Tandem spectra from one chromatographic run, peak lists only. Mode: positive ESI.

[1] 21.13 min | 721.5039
184.0528 100
185.1043 8
186.1674 3
280.3128 5
283.3300 4
597.5413 11
703.6516 4

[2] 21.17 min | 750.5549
184.0948 100
185.0467 17
186.1105 3
364.3163 9
387.3459 4
390.3484 13
392.4412 8
625.6172 69
626.6185 48
651.6910 4
663.6045 6
706.5893 5
707.7014 5
732.6521 7

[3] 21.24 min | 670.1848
147.0655 7
149.0447 32
167.0552 5
207.0320 6
221.0841 45
223.0627 3
225.0426 31
239.0946 17
266.9988 8
281.0505 17
285.0091 23
295.1024 3
299.0612 16
324.9858 3
341.0174 100
355.0695 69
359.0278 99
400.9842 17
415.0357 4
418.9953 7
429.0880 41
475.0023 8

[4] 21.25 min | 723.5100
184.1076 9
186.1382 5
598.6956 9
599.6533 22
603.6475 8
625.6639 100
663.6019 16
664.5410 29
665.6235 3
705.5881 13
706.6010 5

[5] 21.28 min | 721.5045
184.0730 100
185.0767 30
186.0774 14

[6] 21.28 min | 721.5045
184.0304 100
185.0469 32
186.0803 21
283.3264 3
479.3826 5
480.5170 5
482.3998 3
597.6218 6
703.7528 3
704.8248 4

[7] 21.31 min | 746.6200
184.0748 100
185.0864 17
603.6555 7
604.6902 11
605.6621 67
728.8850 8

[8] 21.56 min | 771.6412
184.0587 100
711.6492 16
712.6365 4
753.7211 12

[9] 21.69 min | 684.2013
147.0656 6
149.0448 34
167.0553 5
207.0321 7
221.0844 49
223.0636 8
225.0428 34
239.0947 18
266.9987 7
281.0507 19
285.0093 23
295.1031 4
299.0615 16
341.0177 100
355.0698 77
359.0280 98
400.9844 18
415.0368 4
418.9951 7
429.0884 48
475.0030 8
489.0551 3

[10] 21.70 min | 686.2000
149.0446 66
221.0841 81
222.0846 20
223.0790 21
225.0427 52
239.0944 27
281.0506 25
285.0090 34
299.0615 18
341.0174 94
342.0178 63
343.0150 100
355.0694 80
356.0701 43
357.0672 74
359.0277 98
360.0281 63
361.0257 91
402.9821 20
429.0880 31
430.0886 26
431.0865 55

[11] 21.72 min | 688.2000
149.0446 40
221.0841 48
223.0804 36
225.0432 30
227.0390 25
341.0170 33
342.0170 45
343.0150 100
344.0158 41
345.0132 39
355.0695 25
356.0698 29
357.0673 71
358.0677 33
359.0317 39
360.0284 38
361.0256 94
362.0261 43
363.0236 38
431.0868 41
432.0867 24
433.0845 31

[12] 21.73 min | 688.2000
341.0965 4
342.0317 4
343.0573 12
344.0506 4
345.1129 6
355.1694 5
356.0931 8
357.0935 19
358.0979 8
359.0781 10
429.1218 15
430.1271 27
431.1281 100
432.1519 61
433.1172 79
671.2527 5

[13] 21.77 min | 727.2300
166.1104 5
291.0995 5
311.3822 5
356.2862 5
386.3461 9
388.3198 9
392.3940 8
429.4481 6
453.3174 5
486.2757 5
551.3849 12
557.4178 4
591.8874 7
602.7809 10
639.4539 5
669.7210 6
681.7661 5
682.6865 11
683.7583 100
684.8228 25
709.6758 13
710.8084 7

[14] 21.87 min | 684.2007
147.0654 7
149.0446 33
167.0553 6
207.0318 7
221.0840 48
223.0631 7
225.0425 34
239.0943 19
266.9983 6
281.0504 18
285.0090 23
299.0611 15
341.0172 100
355.0693 76
359.0277 96
400.9836 16
415.0366 4
418.9947 5
429.0878 43
475.0029 8

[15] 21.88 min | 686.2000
149.0447 60
221.0839 69
222.0840 17
223.0790 26
225.0430 49
239.0939 24
281.0510 21
285.0078 24
299.0614 17
341.0171 84
342.0175 51
343.0148 100
355.0689 61
356.0699 33
357.0669 84
359.0278 85
360.0281 51
361.0252 100
402.9828 18
429.0882 30
430.0854 15
431.0867 57

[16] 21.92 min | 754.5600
361.2691 16
362.2976 24
363.2892 15
392.3286 81
393.3466 100
394.3075 61
735.7346 8
736.6412 43

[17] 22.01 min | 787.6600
184.0906 100
185.0844 26
186.0700 7
768.8311 6
769.8054 12

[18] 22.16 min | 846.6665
661.7869 11
787.6296 27
788.7269 100
816.4985 6

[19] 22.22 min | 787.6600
184.1034 100
185.0811 25
186.1828 8
768.8726 6
769.8215 17

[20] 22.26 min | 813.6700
184.1014 100
185.0992 21
186.1168 4
794.7950 15
795.8975 11

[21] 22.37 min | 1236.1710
801.6176 6
818.0421 7
830.9922 62
831.9933 31
922.6971 11
923.7363 15
936.6383 6
1026.2089 5
1099.5187 7
1100.1611 35
1113.1968 10
1114.3044 30
1129.1321 14
1130.2205 58
1187.6433 37
1188.3511 100
1201.6245 14
1202.3097 39
1204.2552 32
1219.0284 6
1220.1825 48
1221.1106 8

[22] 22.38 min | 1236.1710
801.4385 4
811.8034 5
812.7220 4
818.0031 4
830.6665 30
831.2722 24
843.6562 4
844.4026 3
922.4412 11
935.6082 3
1025.2333 7
1099.2253 47
1112.6904 4
1113.2928 29
1129.1459 54
1187.1240 100
1187.8268 5
1201.1484 39
1203.1857 30
1218.0333 8
1219.2004 56

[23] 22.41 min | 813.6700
184.0493 100
185.0114 22
186.1268 6
794.7230 11
795.7286 17

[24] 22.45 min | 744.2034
147.0653 12
149.0447 71
167.0552 11
184.0730 16
207.0320 7
221.0841 47
225.0426 32
239.0947 17
262.2524 18
281.0506 100
285.0093 17
299.0613 95
326.9649 11
341.0174 72
344.9760 21
355.0694 48
359.0277 70
415.0359 65
429.0885 17
475.0028 8
584.5758 39
602.5864 21

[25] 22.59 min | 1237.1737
785.9822 10
797.3185 13
821.8242 13
825.2102 9
826.5956 7
834.0114 13
837.9047 53
930.9591 8
938.1827 10
1064.2928 8
1100.6132 10
1101.3367 18
1115.3702 35
1150.2070 9
1178.0833 12
1180.0834 10
1189.3468 100
1203.4722 42
1205.3611 44
1208.6790 8
1220.0908 17
1221.3267 62

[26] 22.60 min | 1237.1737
824.8010 65
825.8840 31
830.7531 27
832.1422 61
835.9044 38
836.9999 62
838.1405 82
845.2188 18
912.9781 26
928.7009 27
1100.3024 35
1114.1748 36
1162.7928 21
1173.6278 21
1187.4519 18
1188.2253 100
1202.3369 31
1202.9840 18
1204.1073 75
1220.1227 80
1220.8303 18
1227.6471 33

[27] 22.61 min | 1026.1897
147.0653 12
149.0446 71
167.0551 14
221.0840 43
225.0426 23
239.0944 19
281.0504 16
299.0614 15
341.0172 12
344.9752 9
359.0285 14
400.9839 25
418.9934 8
460.9512 30
475.0040 8
534.9698 33
594.9363 48
608.9876 12
654.9020 32
668.9562 20
728.9219 100
742.9755 26

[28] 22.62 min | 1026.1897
905.0987 17
993.1406 100
1009.0714 23

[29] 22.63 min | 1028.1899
906.3633 4
907.1718 15
995.1476 100
1011.1729 24

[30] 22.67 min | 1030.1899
908.2975 4
909.1957 14
996.3508 15
997.2520 100
1012.4333 5
1013.2573 28

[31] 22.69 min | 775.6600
184.0975 100
185.0475 18
186.0575 3
756.7606 17
757.7808 7

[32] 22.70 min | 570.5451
121.1422 5
135.1399 10
137.1431 4
207.2458 5
225.2307 52
254.3136 24
271.3262 10
272.3363 100
299.2995 52
328.3433 19
496.5634 10
553.5643 7

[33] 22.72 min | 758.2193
147.0655 11
149.0447 67
167.0551 11
184.0731 6
207.0321 7
221.0841 49
225.0426 34
239.0945 19
266.9984 4
281.0506 100
285.0090 15
299.0612 87
326.9653 10
341.0174 68
344.9759 19
355.0695 52
359.0278 67
400.9838 5
415.0360 64
429.0878 19
475.0027 7
503.1077 4

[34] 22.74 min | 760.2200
149.0447 100
221.0841 62
225.0427 45
239.0945 21
281.0506 96
282.0510 40
283.0478 40
299.0613 87
300.0620 37
301.0585 39
341.0175 55
342.0178 32
343.0156 39
355.0696 36
356.0705 19
357.0672 30
359.0278 52
360.0280 27
361.0259 40
415.0358 35
416.0366 28
417.0342 46

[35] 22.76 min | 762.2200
149.0446 100
151.0412 31
221.0842 50
222.0844 25
223.0798 30
281.0504 62
282.0511 54
283.0474 75
299.0611 56
300.0614 36
301.0581 68
341.0178 26
342.0164 27
343.0149 62
344.0163 26
357.0670 46
359.0295 29
360.0277 27
361.0254 59
417.0342 57
418.0346 30
419.0318 28

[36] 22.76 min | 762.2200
281.0767 49
282.1022 42
283.0523 73
284.0562 21
285.0641 18
299.0381 14
300.1428 11
301.0291 22
343.0313 11
357.0818 13
429.1034 11
430.1882 18
431.1327 60
432.1266 29
433.1205 29
503.2683 12
504.2241 25
505.1437 85
506.1648 64
507.1109 100
638.7136 9
745.1891 12

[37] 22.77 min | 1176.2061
952.1979 4
966.2235 12
1039.2977 9
1040.1709 46
1053.6012 4
1054.2318 5
1070.2371 8
1127.0847 5
1128.2262 64
1142.1923 100
1142.8551 3
1144.2427 15
1160.2944 13

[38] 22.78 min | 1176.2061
951.3162 6
965.2502 10
1039.2046 61
1053.3160 13
1069.1810 8
1126.6349 8
1127.2999 55
1141.2640 100
1142.0192 4
1143.2333 18
1159.1079 13

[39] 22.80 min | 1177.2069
475.0882 4
792.5315 11
793.2460 21
796.8190 4
806.1400 5
871.0323 4
879.3437 4
885.6610 4
966.0840 4
968.2310 12
1040.2754 5
1041.3265 11
1042.3400 30
1056.1715 11
1072.2806 4
1129.0778 6
1130.2183 48
1143.6025 9
1144.3987 100
1145.7390 5
1161.5682 4
1162.2748 20

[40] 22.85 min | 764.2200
146.9816 18
184.0730 4
294.3149 4
295.3180 4
599.5958 4
638.5847 5
639.5873 100
640.5895 7

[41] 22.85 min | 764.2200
281.0357 7
282.0499 8
283.0387 18
284.0432 11
285.0547 9
301.0398 5
343.0953 3
431.0939 8
432.1086 8
433.1021 12
434.1243 5
505.1354 8
506.1421 14
507.1160 21
508.1043 16
509.1014 11
638.6588 7
639.6536 100
640.6386 27

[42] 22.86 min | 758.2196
147.0655 12
149.0447 68
167.0551 11
184.0733 5
207.0324 6
221.0841 53
225.0426 35
239.0946 20
266.9983 5
281.0505 100
285.0090 15
299.0612 87
326.9649 11
341.0172 71
344.9758 20
355.0694 58
359.0278 67
400.9840 5
415.0359 67
429.0881 20
475.0038 7
503.1082 5

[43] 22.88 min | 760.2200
149.0446 100
184.0728 38
221.0839 56
225.0424 34
239.0947 20
281.0501 92
282.0502 34
283.0473 42
299.0610 80
300.0613 34
301.0582 37
341.0168 51
342.0184 20
343.0155 39
355.0680 29
357.0671 30
359.0274 39
360.0279 18
361.0258 27
415.0356 29
416.0366 21
417.0334 43

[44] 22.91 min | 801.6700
184.0568 100
185.0599 17
186.0552 3
782.7432 12
783.7927 9

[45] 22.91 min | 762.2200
146.9815 15
149.0445 14
151.0412 5
184.0730 42
185.0758 5
221.0842 5
223.0797 5
225.0429 5
281.0502 7
282.0508 6
283.0481 8
299.0608 6
300.0624 4
301.0583 7
343.0167 7
357.0687 4
359.0353 4
361.0262 7
417.0345 6
419.0295 3
598.5936 5
638.5833 100

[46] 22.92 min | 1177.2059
269.2691 4
830.1725 3
879.1727 5
893.8877 3
953.3209 8
967.2440 13
1041.2346 38
1055.4246 14
1068.1215 3
1071.1974 27
1117.8394 4
1121.1431 5
1128.2507 16
1129.3374 66
1142.0560 8
1143.2687 81
1144.5347 4
1145.2676 18
1148.8149 5
1160.0751 15
1161.2551 100

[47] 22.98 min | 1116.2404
129.9023 4
149.0433 5
173.9945 4
250.2528 12
252.2667 4
262.0466 4
262.2522 100
263.2560 7
264.2689 15
280.2632 8
355.0608 5
373.2655 4
441.2077 3
462.8973 4
465.8836 4
488.3980 4
529.8491 4
541.4489 3
612.6113 8
630.6198 9
794.6603 4
924.3719 4

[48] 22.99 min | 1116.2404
262.2649 36
612.6823 91
613.7053 27
614.7625 9
630.6924 100
631.7446 50
792.9221 19
906.2393 7
954.8386 58
955.8959 14
980.2241 27
993.5229 29
994.2609 88
1009.2833 20
1010.2227 67
1011.2043 9
1067.4135 14
1068.3329 51
1082.2581 22
1084.2744 20
1099.4655 16
1100.2429 57

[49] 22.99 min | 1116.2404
149.0447 15
184.0712 5
221.0837 13
224.1246 5
225.0428 6
250.2516 11
262.2523 100
264.2691 16
280.2635 14
299.0614 6
337.3092 4
341.0171 7
457.5016 4
460.9526 5
533.9232 4
534.9739 7
612.6058 7
614.6147 6
630.6143 12
668.9570 6
714.8746 8
728.9165 11

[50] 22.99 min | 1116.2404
262.2902 14
355.1553 4
429.2148 4
612.6718 51
614.7600 10
630.7203 69
792.7315 11
905.2452 14
954.0417 4
954.8867 30
979.3263 18
992.0245 7
993.2465 90
995.8235 5
1009.2628 100
1056.8048 4
1066.6200 7
1067.2770 27
1081.1938 18
1083.3768 10
1098.0267 14
1099.2438 55

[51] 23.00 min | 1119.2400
262.2656 12
613.6792 16
614.8675 19
630.8093 20
631.7870 26
632.7684 19
908.2296 10
956.9977 18
981.2084 12
982.2750 16
994.0085 11
995.4147 41
996.3336 100
1010.1365 14
1011.5157 35
1012.3201 89
1070.1637 67
1084.2058 30
1085.6263 9
1086.4797 16
1101.7509 44
1102.4442 71

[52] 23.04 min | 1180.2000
651.6011 34
722.4396 36
732.9431 39
821.9022 65
824.6025 57
838.2762 56
867.7217 48
881.7581 34
899.8522 52
977.8636 55
996.2697 58
999.2015 47
1009.2070 42
1043.1902 100
1072.9495 36
1087.9507 43
1120.8477 97
1131.0056 62
1131.6519 49
1145.0826 70
1162.1951 89
1163.0266 74

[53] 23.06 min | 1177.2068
513.1801 29
665.5938 24
810.4232 27
811.8581 37
816.8930 34
908.7154 100
970.1228 19
1013.1957 52
1014.3409 31
1037.0344 49
1055.3025 25
1064.9255 33
1090.4208 68
1093.1123 23
1105.1771 24
1118.1278 89
1119.0140 26
1120.1936 19
1138.9501 37
1145.4403 36
1150.0366 50
1161.1796 61

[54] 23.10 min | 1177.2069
401.2592 27
424.3039 34
494.2400 32
610.1947 29
694.8953 51
779.4592 43
783.8253 35
842.6386 50
843.4479 59
860.8866 32
908.7000 43
987.2413 33
1015.1371 37
1024.8954 55
1054.6316 50
1065.3008 52
1070.3151 92
1102.8169 94
1140.9075 61
1142.5129 100
1159.1252 80
1160.4294 26

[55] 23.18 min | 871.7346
518.4286 4
598.5664 3
631.6653 4
633.2076 14
687.6198 13
688.5605 100
689.3624 13
771.9667 4
774.5321 4
797.8607 8
811.3425 10
812.5505 56
813.7011 13
828.5269 4
830.8052 9
835.8186 4
836.7468 4
845.1012 4
852.7748 3
853.8199 19
854.6519 5
863.4182 3

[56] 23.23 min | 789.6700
184.1008 100
185.0488 16
770.7805 18
771.7706 5

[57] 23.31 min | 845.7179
184.0914 19
461.4763 6
530.1545 17
531.0480 18
543.1959 7
607.4414 6
630.7389 33
631.6759 19
657.7139 6
662.4664 10
683.4164 10
754.0331 10
757.2000 11
758.0995 16
786.7061 7
787.7146 9
806.8019 7
816.0812 45
816.7254 28
827.7438 35
836.4408 100
837.2302 26

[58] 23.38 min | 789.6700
184.0743 100
185.0482 21
186.0587 4
770.7388 12
771.7528 12

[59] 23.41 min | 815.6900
184.0634 100
185.0624 24
186.0880 10
797.8144 27

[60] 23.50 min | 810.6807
146.9816 16
184.0730 100
262.2518 3
264.2684 3
626.5823 61
627.5870 56
750.5762 25
751.5797 25

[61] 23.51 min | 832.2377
147.0655 5
149.0447 30
167.0552 5
207.0321 4
221.0842 43
225.0427 17
239.0946 16
266.9987 7
281.0506 39
285.0091 21
299.0612 35
326.9652 5
341.0175 21
344.9760 9
355.0695 100
359.0279 20
400.9842 11
415.0360 24
418.9947 4
429.0881 6

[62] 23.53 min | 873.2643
489.3410 8
526.3594 6
575.4800 7
601.6426 7
628.4515 6
653.4847 6
689.7468 44
690.7017 13
710.7041 16
711.7186 12
742.9800 14
785.6913 7
811.0173 6
813.1666 26
813.7969 100
814.6782 51
835.9939 15
838.0399 6
842.8352 6
844.0294 12
855.5301 72
856.6465 17

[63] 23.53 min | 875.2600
184.1707 45
450.4537 4
550.5281 14
551.4728 7
575.7458 6
587.5759 5
639.6088 7
692.8160 19
713.8748 7
733.7387 6
815.8565 100
816.8735 70
827.0569 5
835.7123 9
836.9041 5
844.0148 5
844.9315 27
852.7110 5
856.9026 6
857.7007 8
858.7352 5
865.7815 4

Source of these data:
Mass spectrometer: LTQ Velos ETD
Sample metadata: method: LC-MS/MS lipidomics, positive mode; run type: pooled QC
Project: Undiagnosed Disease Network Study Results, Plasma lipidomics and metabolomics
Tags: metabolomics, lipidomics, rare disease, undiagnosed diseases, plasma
